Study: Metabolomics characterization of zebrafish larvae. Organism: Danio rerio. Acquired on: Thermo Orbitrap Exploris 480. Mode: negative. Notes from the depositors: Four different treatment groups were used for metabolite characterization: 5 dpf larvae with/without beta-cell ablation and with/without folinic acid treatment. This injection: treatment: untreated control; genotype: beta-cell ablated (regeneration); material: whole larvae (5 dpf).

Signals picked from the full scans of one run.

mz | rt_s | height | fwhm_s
266.015 | 266 | 6.9e4 | 21
392.062 | 266 | 6.5e4 | 9
354.040 | 266 | 5.8e4 | 19
207.040 | 266 | 5.6e4 | 16
389.055 | 267 | 7.2e4 | 12
116.929 | 268 | 5.6e5 | 16
332.058 | 268 | 2.7e5 | 19
158.940 | 268 | 8.0e4 | 18
302.051 | 268 | 7.5e4 | 20
99.009 | 268 | 5.5e5 | 18
95.025 | 268 | 2.9e5 | 69
215.073 | 268 | 1.1e5 | 15
161.046 | 268 | 1.0e5 | 38
103.015 | 268 | 8.4e4 | 12
341.051 | 268 | 6.3e4 | 20
144.992 | 268 | 6.1e4 | 12
811.511 | 268 | 5.6e4 | 28
79.030 | 269 | 4.8e5 | 13
590.179 | 269 | 4.0e5 | 15
294.106 | 269 | 3.3e5 | 29
294.102 | 269 | 3.2e5 | 28
611.158 | 269 | 1.1e5 | 14
480.120 | 269 | 8.8e4 | 24
292.022 | 269 | 7.5e4 | 14
228.000 | 270 | 4.7e5 | 31
357.080 | 270 | 1.2e5 | 25
588.170 | 270 | 5.4e4 | 16
159.939 | 270 | 3.6e5 | 21
294.050 | 270 | 8.0e4 | 9
157.087 | 270 | 5.5e4 | 41
229.997 | 272 | 1.9e5 | 27
531.160 | 272 | 8.0e4 | 12
129.019 | 272 | 3.1e5 | 7
210.983 | 272 | 9.6e4 | 12
376.087 | 272 | 8.7e4 | 14
178.037 | 272 | 7.3e4 | 28
408.079 | 272 | 7.3e4 | 10
117.019 | 272 | 6.3e4 | 45
197.046 | 272 | 6.1e4 | 37
142.925 | 272 | 6.0e4 | 15
819.529 | 273 | 8.2e4 | 33
282.252 | 273 | 8.2e4 | 47
110.976 | 274 | 6.0e5 | 3
294.056 | 274 | 1.3e5 | 18
222.063 | 274 | 1.0e5 | 23
189.004 | 274 | 6.7e4 | 26
103.004 | 274 | 1.4e5 | 57
122.025 | 274 | 1.4e5 | 18
204.942 | 274 | 1.1e5 | 17
105.017 | 274 | 1.0e5 | 19
280.031 | 274 | 8.6e4 | 23
230.998 | 274 | 6.6e4 | 18
244.985 | 274 | 6.0e4 | 41
129.019 | 275 | 3.9e5 | 6
208.986 | 275 | 2.2e5 | 33
189.034 | 275 | 1.6e5 | 21
202.067 | 275 | 6.8e4 | 10
426.090 | 275 | 6.4e4 | 22
564.344 | 275 | 6.1e4 | 25
338.074 | 276 | 8.5e4 | 16
294.050 | 276 | 6.7e4 | 5
321.083 | 276 | 6.4e4 | 21
226.013 | 276 | 6.1e4 | 22
300.040 | 276 | 6.0e4 | 14
260.041 | 277 | 7.0e4 | 2
102.010 | 277 | 1.3e5 | 5
188.952 | 278 | 6.2e4 | 52
406.067 | 279 | 5.8e5 | 13
82.961 | 279 | 5.6e4 | 13
315.003 | 279 | 8.8e4 | 14
196.045 | 280 | 1.8e5 | 23
486.111 | 280 | 8.6e4 | 24
88.004 | 281 | 4.5e5 | 14
303.003 | 281 | 2.5e5 | 14
174.013 | 281 | 6.2e4 | 20
85.004 | 281 | 5.6e5 | 5
845.544 | 281 | 2.8e5 | 35
848.545 | 281 | 1.5e5 | 28
377.055 | 281 | 9.3e4 | 24
206.068 | 281 | 7.5e4 | 22
138.988 | 281 | 6.1e4 | 16
151.040 | 282 | 2.1e5 | 56
124.002 | 282 | 1.1e5 | 90
127.001 | 282 | 8.5e4 | 46
116.929 | 283 | 4.4e5 | 4
191.020 | 283 | 3.3e5 | 53
142.999 | 283 | 2.6e5 | 32
119.035 | 283 | 1.6e5 | 50
295.067 | 283 | 1.3e5 | 22
862.560 | 283 | 7.3e4 | 32
83.014 | 283 | 6.4e4 | 31
79.030 | 283 | 4.5e5 | 7
85.030 | 283 | 2.9e5 | 43
284.268 | 283 | 9.5e4 | 9
237.025 | 283 | 8.6e4 | 21
237.055 | 283 | 8.1e4 | 18
494.254 | 283 | 6.0e4 | 12
309.171 | 283 | 5.9e4 | 9
171.030 | 283 | 5.8e4 | 7
227.202 | 283 | 5.5e4 | 16
295.031 | 283 | 5.4e4 | 15
216.015 | 284 | 2.8e5 | 35
468.101 | 284 | 1.2e5 | 20
294.056 | 284 | 9.2e4 | 12
347.027 | 284 | 6.8e4 | 18
219.015 | 284 | 6.7e4 | 35
202.066 | 286 | 6.2e4 | 18
254.015 | 287 | 2.9e5 | 37
112.988 | 287 | 2.5e5 | 35
200.024 | 287 | 3.5e5 | 15
234.026 | 287 | 2.2e5 | 21
71.014 | 287 | 1.4e5 | 31
200.998 | 287 | 8.5e4 | 20
111.009 | 289 | 3.1e5 | 28
109.041 | 289 | 2.4e5 | 52
145.014 | 289 | 1.2e5 | 33
281.249 | 289 | 4.2e5 | 82
172.098 | 289 | 3.9e5 | 18
481.247 | 289 | 1.1e5 | 25
760.492 | 289 | 8.7e4 | 15
269.106 | 289 | 6.7e4 | 18
898.561 | 289 | 5.4e4 | 21
836.517 | 290 | 2.3e5 | 53
762.577 | 290 | 1.3e5 | 27
482.254 | 290 | 9.5e4 | 34
263.140 | 290 | 9.0e4 | 21
849.548 | 290 | 8.7e4 | 36
349.098 | 291 | 1.7e5 | 33
133.060 | 291 | 1.4e5 | 15
343.098 | 291 | 1.2e5 | 13
149.064 | 291 | 1.1e5 | 15
109.986 | 291 | 9.5e4 | 80
171.030 | 291 | 5.7e4 | 10
103.015 | 292 | 7.6e4 | 13
116.929 | 293 | 4.4e5 | 5
763.580 | 293 | 6.8e4 | 17
293.151 | 293 | 6.6e4 | 22
150.067 | 294 | 4.2e5 | 17
106.078 | 294 | 7.7e4 | 13
281.109 | 296 | 9.5e4 | 27
765.576 | 296 | 7.7e4 | 16
324.060 | 296 | 5.2e5 | 32
874.560 | 296 | 1.8e5 | 28
194.906 | 296 | 6.4e4 | 5
323.062 | 297 | 1.0e5 | 12
171.066 | 298 | 4.1e5 | 21
111.009 | 298 | 2.1e5 | 20
117.027 | 298 | 1.2e5 | 16
141.020 | 298 | 1.0e5 | 46
164.035 | 298 | 8.6e4 | 20
397.091 | 298 | 5.8e4 | 12
162.021 | 299 | 4.6e5 | 14
155.010 | 299 | 1.2e5 | 15
354.048 | 299 | 7.9e4 | 11
103.015 | 300 | 7.2e4 | 9
888.576 | 300 | 8.5e4 | 26
871.560 | 301 | 3.4e5 | 35
85.030 | 301 | 3.0e5 | 10
325.064 | 301 | 5.5e4 | 29
161.017 | 302 | 7.3e4 | 12
87.045 | 302 | 5.9e4 | 12
88.004 | 303 | 3.9e5 | 6
257.206 | 304 | 7.1e4 | 22
278.090 | 305 | 2.3e5 | 27
872.564 | 305 | 2.0e5 | 31
787.511 | 305 | 1.6e5 | 32
172.958 | 305 | 8.5e4 | 10
85.004 | 306 | 5.8e5 | 5
202.066 | 306 | 7.4e4 | 19
79.030 | 307 | 5.1e5 | 5
116.929 | 307 | 4.6e5 | 7
85.030 | 307 | 2.9e5 | 12
95.025 | 307 | 2.6e5 | 5
148.062 | 307 | 1.1e5 | 22
228.062 | 307 | 6.4e4 | 17
134.047 | 308 | 4.0e5 | 21
220.065 | 308 | 8.1e4 | 22
143.039 | 308 | 5.6e4 | 5
158.046 | 308 | 5.5e4 | 51
786.508 | 309 | 2.8e5 | 33
227.104 | 309 | 8.5e4 | 18
143.046 | 310 | 8.4e4 | 21
291.099 | 310 | 6.5e4 | 20
88.004 | 311 | 3.8e5 | 4
202.091 | 311 | 5.6e4 | 7
200.019 | 311 | 5.4e4 | 21
85.004 | 311 | 6.1e5 | 4
192.990 | 312 | 7.0e4 | 11
88.004 | 313 | 4.1e5 | 12
143.039 | 313 | 1.4e5 | 5
833.544 | 313 | 8.5e4 | 21
245.114 | 313 | 5.8e4 | 29
136.028 | 313 | 1.1e5 | 17
293.052 | 313 | 1.0e5 | 14
173.005 | 313 | 1.0e5 | 17
180.013 | 314 | 8.0e4 | 15
79.030 | 315 | 5.2e5 | 13
171.008 | 315 | 2.4e5 | 16
116.929 | 316 | 4.4e5 | 7
330.061 | 316 | 1.4e5 | 20
143.039 | 316 | 1.3e5 | 8
107.054 | 316 | 1.3e5 | 13
181.072 | 316 | 1.2e5 | 18
171.043 | 316 | 1.0e5 | 18
230.065 | 316 | 8.0e4 | 14
222.044 | 316 | 7.3e4 | 14
452.105 | 316 | 6.3e4 | 14
235.046 | 317 | 3.0e5 | 39
747.565 | 317 | 1.7e5 | 35
195.087 | 317 | 8.2e4 | 20
302.057 | 317 | 7.7e4 | 12
143.033 | 317 | 4.9e5 | 19
180.034 | 317 | 1.4e5 | 12
99.030 | 317 | 1.3e5 | 15
314.208 | 317 | 7.8e4 | 14
103.015 | 317 | 7.3e4 | 14
204.022 | 317 | 7.1e4 | 14
194.906 | 318 | 7.6e4 | 12
239.078 | 319 | 5.8e4 | 25
141.989 | 320 | 1.0e5 | 14
89.007 | 321 | 1.9e5 | 8
116.929 | 321 | 4.2e5 | 12
352.043 | 321 | 8.7e4 | 12
362.072 | 321 | 6.7e4 | 20
357.080 | 321 | 5.8e4 | 14
294.063 | 322 | 9.1e4 | 17
261.128 | 323 | 1.5e5 | 19
216.053 | 323 | 7.3e4 | 24
589.176 | 323 | 2.8e5 | 14
825.547 | 323 | 2.7e5 | 34
252.063 | 323 | 1.1e5 | 18
215.073 | 323 | 9.9e4 | 9
143.039 | 324 | 1.0e5 | 7
234.048 | 325 | 7.6e4 | 19
91.031 | 325 | 7.0e4 | 6
744.566 | 325 | 3.4e5 | 34
279.039 | 325 | 3.3e5 | 20
73.030 | 325 | 2.5e5 | 14
529.155 | 325 | 1.5e5 | 16
290.063 | 325 | 1.3e5 | 18
225.063 | 325 | 1.0e5 | 12
281.036 | 325 | 9.9e4 | 11
305.070 | 325 | 9.6e4 | 13
553.153 | 325 | 8.6e4 | 16
182.075 | 325 | 8.0e4 | 16
394.099 | 325 | 7.8e4 | 13
234.051 | 325 | 7.2e4 | 8
200.061 | 325 | 7.0e4 | 16
118.016 | 325 | 6.7e4 | 6
270.040 | 325 | 6.5e4 | 22
135.042 | 325 | 6.2e4 | 13
746.574 | 325 | 5.8e4 | 14
533.175 | 325 | 5.8e4 | 17
225.098 | 325 | 5.5e4 | 12
79.030 | 326 | 5.1e5 | 5
178.072 | 326 | 2.1e5 | 19
748.568 | 326 | 1.4e5 | 18
160.038 | 326 | 8.5e4 | 22
113.989 | 326 | 6.2e4 | 17
80.002 | 327 | 1.1e5 | 12
88.004 | 329 | 3.3e5 | 8
286.127 | 329 | 9.8e4 | 28
244.066 | 329 | 9.2e4 | 19
79.030 | 330 | 5.3e5 | 10
103.015 | 330 | 1.0e5 | 16
115.021 | 330 | 7.9e4 | 16
235.060 | 331 | 2.2e5 | 19
745.569 | 331 | 1.7e5 | 34
294.038 | 331 | 1.2e5 | 28
472.152 | 331 | 1.2e5 | 19
469.134 | 331 | 1.0e5 | 13
218.068 | 331 | 1.0e5 | 17
410.095 | 331 | 8.4e4 | 16
235.987 | 331 | 8.2e4 | 18
286.068 | 331 | 7.5e4 | 20
236.175 | 331 | 7.0e4 | 13
253.217 | 331 | 5.6e4 | 5
90.028 | 332 | 5.3e5 | 9
272.056 | 332 | 4.1e5 | 26
201.058 | 332 | 2.8e5 | 13
299.075 | 332 | 1.5e5 | 22
89.021 | 332 | 9.9e4 | 7
253.083 | 332 | 7.4e4 | 19
204.068 | 332 | 5.6e4 | 12
187.042 | 332 | 4.9e5 | 21
88.004 | 332 | 3.8e5 | 6
254.087 | 332 | 3.7e5 | 23
281.051 | 332 | 2.1e5 | 24
333.094 | 332 | 1.8e5 | 16
186.046 | 332 | 1.5e5 | 17
297.059 | 332 | 1.0e5 | 5
318.082 | 332 | 8.0e4 | 20
161.026 | 332 | 5.7e4 | 23
761.581 | 333 | 1.3e5 | 9
91.029 | 333 | 1.2e5 | 17
219.087 | 333 | 6.5e4 | 13
307.067 | 334 | 1.4e5 | 22
344.118 | 334 | 9.1e4 | 16
420.098 | 334 | 6.4e4 | 24
85.004 | 334 | 5.7e5 | 7
471.149 | 334 | 5.0e5 | 20
326.111 | 334 | 3.1e5 | 20
190.052 | 334 | 1.6e5 | 20
252.074 | 334 | 1.2e5 | 24
457.134 | 334 | 1.2e5 | 14
289.068 | 334 | 1.1e5 | 20
263.041 | 334 | 9.4e4 | 15
300.092 | 334 | 6.2e4 | 22
120.020 | 334 | 6.0e4 | 34
485.069 | 334 | 5.9e4 | 30
822.548 | 335 | 4.5e5 | 41
348.092 | 335 | 2.0e5 | 19
422.114 | 335 | 9.9e4 | 14
334.056 | 335 | 7.2e4 | 11
410.133 | 335 | 6.9e4 | 18
235.109 | 335 | 6.1e4 | 13
227.059 | 335 | 5.9e4 | 25
824.544 | 336 | 4.1e5 | 34
838.560 | 336 | 2.5e5 | 31
192.053 | 336 | 1.6e5 | 21
495.147 | 336 | 1.4e5 | 20
300.193 | 336 | 1.4e5 | 19
400.132 | 336 | 9.3e4 | 18
797.545 | 336 | 8.9e4 | 30
868.571 | 336 | 8.5e4 | 11
190.044 | 336 | 6.8e4 | 16
194.906 | 336 | 6.4e4 | 7
89.028 | 336 | 9.5e4 | 18
91.031 | 337 | 1.2e5 | 11
236.091 | 338 | 4.0e5 | 22
475.170 | 338 | 1.2e5 | 18
342.050 | 338 | 6.6e4 | 20
191.045 | 338 | 6.3e4 | 18
164.058 | 338 | 3.0e5 | 28
274.053 | 338 | 1.4e5 | 27
137.986 | 338 | 8.9e4 | 3
737.496 | 338 | 7.8e4 | 28
88.004 | 339 | 4.4e5 | 16
102.010 | 339 | 1.9e5 | 96
236.104 | 340 | 9.4e4 | 11
109.041 | 340 | 1.9e5 | 52
116.929 | 341 | 4.1e5 | 20
840.571 | 342 | 5.6e4 | 28
399.128 | 342 | 5.3e5 | 20
304.067 | 342 | 2.6e5 | 25
823.555 | 342 | 1.9e5 | 45
736.492 | 343 | 1.6e5 | 35
264.074 | 343 | 1.5e5 | 22
423.138 | 343 | 1.0e5 | 11
253.050 | 343 | 8.2e4 | 16
157.012 | 343 | 7.1e4 | 19
325.092 | 343 | 6.4e4 | 16
163.039 | 344 | 1.2e5 | 28
388.112 | 346 | 1.3e5 | 9
172.044 | 346 | 1.1e5 | 28
397.116 | 346 | 9.0e4 | 12
91.031 | 346 | 7.7e4 | 7
163.046 | 347 | 3.9e5 | 29
293.151 | 347 | 1.4e5 | 15
184.019 | 348 | 1.6e5 | 17
256.095 | 348 | 1.5e5 | 26
172.958 | 348 | 2.0e5 | 3
159.034 | 348 | 1.1e5 | 16
232.925 | 348 | 8.2e4 | 3
159.028 | 349 | 4.0e5 | 16
208.077 | 349 | 1.2e5 | 9
145.014 | 349 | 1.0e5 | 14
177.041 | 349 | 7.4e4 | 18
104.025 | 350 | 4.0e5 | 113
108.020 | 350 | 6.6e4 | 12
789.527 | 350 | 5.7e4 | 32
91.031 | 351 | 7.7e4 | 7
297.244 | 351 | 7.5e4 | 26
152.023 | 351 | 7.0e4 | 18
184.013 | 351 | 5.5e4 | 14
191.108 | 352 | 1.9e5 | 139
103.015 | 352 | 9.5e4 | 16
236.063 | 352 | 7.9e4 | 4
96.020 | 353 | 6.8e4 | 15
161.022 | 353 | 6.1e4 | 15
88.004 | 354 | 3.9e5 | 5
303.130 | 354 | 9.1e4 | 13
265.100 | 354 | 8.1e4 | 19
265.075 | 355 | 2.6e5 | 55
248.060 | 355 | 8.1e4 | 37
206.078 | 355 | 6.4e4 | 17
202.066 | 355 | 6.0e4 | 9
116.929 | 355 | 4.2e5 | 10
720.497 | 355 | 7.5e4 | 27
198.019 | 355 | 7.1e4 | 35
202.091 | 355 | 6.3e4 | 36
866.584 | 355 | 6.2e4 | 43
785.582 | 355 | 5.5e4 | 12
114.031 | 356 | 1.8e5 | 7
103.015 | 356 | 1.2e5 | 5
746.579 | 356 | 9.0e4 | 12
99.009 | 357 | 2.0e5 | 4
782.582 | 357 | 1.1e5 | 12
158.034 | 357 | 9.8e4 | 15
163.072 | 357 | 9.3e4 | 18
